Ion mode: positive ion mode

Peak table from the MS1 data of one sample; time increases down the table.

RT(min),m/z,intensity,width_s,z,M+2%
11.43,243.890,1.2e1,4,-,-
11.43,601.284,4.1e0,3,-,-
11.43,110.975,3.0e0,3,-,-
11.43,533.345,2.0e0,4,-,-
11.46,112.519,1.9e1,5,-,-
11.47,139.991,3.3e1,11,-,-
11.47,101.507,5.1e0,3,-,-
11.47,282.908,4.8e0,4,-,-
11.48,112.966,1.0e1,3,-,-
11.48,137.963,7.1e0,5,-,-
11.48,130.008,4.5e0,6,-,-
11.48,278.622,4.1e0,5,-,-
11.48,130.967,2.8e1,5,-,-
11.48,167.988,5.1e0,3,-,-
11.49,579.281,3.3e1,7,-,-
11.49,184.984,2.7e1,5,-,-
11.49,128.952,2.6e1,2,-,-
11.49,337.271,2.4e1,5,-,-
11.49,524.282,2.0e0,5,-,-
11.50,636.204,6.1e0,6,-,-
11.51,241.885,1.8e1,3,-,-
11.51,147.968,6.2e0,5,-,-
11.51,282.109,3.0e0,4,-,-
11.52,261.224,1.4e1,7,-,-
11.53,102.507,4.8e0,3,-,-
11.53,100.009,8.1e0,8,-,-
11.53,561.175,8.1e0,4,-,-
11.53,667.150,2.0e0,3,-,-
11.54,334.248,8.1e0,7,-,-
11.54,101.009,6.1e0,5,-,-
11.54,655.207,4.1e0,4,-,-
11.54,103.951,3.0e0,5,-,-
11.55,337.280,2.9e1,9,-,-
11.55,165.991,1.1e1,9,-,-
11.57,100.013,1.0e1,8,-,-
11.58,186.970,3.1e1,6,-,-
11.58,159.966,1.0e1,4,-,-
11.59,470.238,1.3e1,3,-,-
11.59,126.969,6.1e0,3,-,-
11.59,128.955,2.9e1,10,-,-
